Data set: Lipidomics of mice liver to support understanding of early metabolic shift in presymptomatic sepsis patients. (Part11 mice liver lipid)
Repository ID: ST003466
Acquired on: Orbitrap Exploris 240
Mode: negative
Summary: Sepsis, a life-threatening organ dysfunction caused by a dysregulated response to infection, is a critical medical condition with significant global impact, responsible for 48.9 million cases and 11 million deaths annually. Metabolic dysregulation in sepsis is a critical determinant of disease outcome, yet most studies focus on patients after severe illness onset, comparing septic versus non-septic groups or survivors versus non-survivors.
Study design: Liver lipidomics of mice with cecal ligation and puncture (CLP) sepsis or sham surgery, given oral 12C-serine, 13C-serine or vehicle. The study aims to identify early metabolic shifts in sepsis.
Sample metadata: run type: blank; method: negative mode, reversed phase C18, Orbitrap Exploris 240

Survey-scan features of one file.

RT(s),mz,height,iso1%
914,379.920,2.7e4,-
914,721.802,2.5e4,-
914,740.780,2.5e4,-
914,389.891,2.5e4,-
915,854.760,2.8e4,-
915,906.772,2.6e4,-
916,651.874,2.8e4,-
917,621.860,2.9e4,-
917,626.797,2.8e4,-
917,383.189,2.5e4,-
918,792.860,3.3e4,-
919,583.887,3.5e4,-
919,428.845,2.8e4,-
919,305.936,2.5e4,-
919,393.893,3.0e4,-
919,762.770,3.0e4,-
919,774.676,2.9e4,-
920,228.963,3.3e4,-
921,784.703,3.2e4,73
921,754.694,3.1e4,-
921,618.845,3.0e4,-
922,624.862,3.8e4,-
922,334.897,2.7e4,-
923,328.904,3.1e4,-
923,875.587,3.4e4,-
924,228.963,2.9e4,-
924,558.809,2.8e4,-
925,763.577,4.6e4,-
925,620.845,3.3e4,-
925,772.800,5.2e4,-
925,494.106,3.2e4,-
926,725.815,3.8e4,-
926,592.838,3.0e4,-
926,764.848,2.9e4,-
927,774.807,2.8e4,-
927,569.846,2.7e4,-
927,257.819,2.5e4,-
927,447.143,2.9e4,-
927,605.845,2.8e4,-
927,653.815,2.7e4,-
927,840.786,2.6e4,-
927,818.795,2.5e4,-
928,299.866,2.5e4,-
929,873.612,3.2e4,-
929,249.905,2.9e4,-
929,696.861,3.6e4,-
929,769.713,3.6e4,-
929,546.909,2.8e4,-
929,788.776,2.6e4,-
930,758.679,3.8e4,-
930,385.938,3.1e4,-
930,272.959,3.1e4,-
930,227.494,3.1e4,-
930,764.579,2.9e4,-
930,793.802,2.8e4,-
930,426.848,3.9e4,-
930,496.833,3.3e4,-
930,340.203,2.8e4,-
930,305.927,2.6e4,-
930,558.810,2.6e4,-
930,750.805,2.6e4,-
931,781.687,3.3e4,-
931,808.832,3.0e4,-
931,618.845,2.9e4,-
931,686.832,2.8e4,-
931,658.811,2.6e4,-
931,796.801,2.6e4,-
931,924.752,2.5e4,-
932,875.587,4.1e4,-
932,785.701,3.7e4,-
932,553.874,3.2e4,-
932,517.842,3.0e4,-
932,552.857,2.9e4,-
932,355.158,2.9e4,-
932,836.697,2.7e4,-
934,571.869,2.9e4,-
934,774.805,2.7e4,-
936,449.312,2.7e4,-
936,782.761,2.7e4,-
936,637.834,2.6e4,-
936,683.831,2.6e4,-
936,734.829,5.3e4,-
936,795.594,2.5e4,-
937,735.844,4.0e4,-
937,243.947,2.4e4,-
938,575.862,3.2e4,-
938,309.174,2.9e4,-
938,585.271,2.7e4,-
938,342.947,2.7e4,-
938,469.870,3.4e4,-
939,850.756,2.6e4,-
940,720.790,2.5e4,-
940,648.852,3.5e4,-
940,764.847,2.8e4,-
940,515.898,2.8e4,-
941,698.798,5.3e4,-
941,724.802,5.1e4,-
941,615.844,3.2e4,-
942,694.783,3.1e4,-
942,803.831,2.6e4,-
942,653.814,3.3e4,-
942,550.858,3.2e4,-
942,654.801,2.5e4,-
942,324.868,2.4e4,-
943,782.724,3.5e4,-
943,620.844,3.4e4,-
943,428.845,2.7e4,-
943,517.842,2.6e4,-
943,525.866,2.6e4,-
944,494.106,3.1e4,-
944,296.951,2.9e4,-
944,751.817,2.7e4,-
944,385.879,5.0e4,-
944,205.988,3.2e4,-
944,912.788,3.1e4,-
944,406.880,3.0e4,-
944,688.832,2.6e4,-
945,870.804,2.5e4,-
945,206.942,2.5e4,-
946,384.875,2.9e4,-
946,546.844,2.5e4,-
946,834.771,4.2e4,-
946,385.938,3.0e4,-
946,447.910,2.9e4,-
946,342.947,2.6e4,-
947,392.856,3.2e4,-
947,208.936,2.7e4,-
947,478.390,2.6e4,-
947,345.171,2.5e4,-
947,626.796,2.5e4,-
948,679.818,2.9e4,-
948,228.963,2.7e4,-
948,778.812,2.6e4,-
949,396.891,3.5e4,-
949,495.244,3.0e4,-
949,750.807,2.9e4,-
949,614.833,2.9e4,-
949,447.143,2.7e4,-
950,485.886,2.6e4,-
950,286.922,3.2e4,-
951,632.807,3.4e4,-
951,809.719,3.0e4,-
952,312.875,4.0e4,-
952,850.818,2.8e4,-
952,797.743,2.8e4,-
952,765.692,2.6e4,-
952,243.946,2.5e4,-
952,813.732,3.7e4,-
952,864.729,3.0e4,-
952,425.865,2.8e4,-
952,906.775,2.6e4,-
952,807.626,2.5e4,-
952,355.100,2.5e4,-
953,764.848,2.5e4,-
954,478.922,4.0e4,-
954,218.934,3.1e4,-
954,679.819,3.0e4,-
954,647.799,2.6e4,-
954,786.712,2.5e4,-
954,683.831,2.9e4,-
954,850.750,2.6e4,-
954,637.833,2.5e4,-
955,728.813,2.6e4,-
955,507.294,3.2e4,-
956,550.857,2.5e4,-
957,575.862,2.8e4,-
957,802.817,4.4e4,-
957,873.611,3.5e4,-
957,774.804,2.7e4,-
958,257.919,3.5e4,-
958,878.664,3.2e4,-
959,806.626,4.7e4,-
959,512.166,3.6e4,-
959,838.785,3.2e4,-
959,414.882,2.4e4,-
959,605.845,3.5e4,-
959,626.797,2.7e4,-
959,381.868,2.6e4,-
960,596.840,2.8e4,-
961,618.844,3.0e4,-
961,782.763,2.8e4,-
961,660.826,2.7e4,-
961,798.806,3.5e4,-
961,217.865,3.0e4,-
961,590.823,2.7e4,-
961,614.832,2.6e4,-
961,209.080,2.4e4,-
962,866.794,2.9e4,-
963,912.789,2.7e4,-
963,201.941,3.1e4,-
963,870.805,2.9e4,-
964,354.909,4.8e4,-
964,720.790,4.3e4,65
964,355.158,3.1e4,-
964,836.772,2.8e4,-
964,699.806,2.6e4,-
964,334.897,2.5e4,-
965,364.938,3.5e4,-
965,593.122,3.0e4,-
965,528.852,2.5e4,-
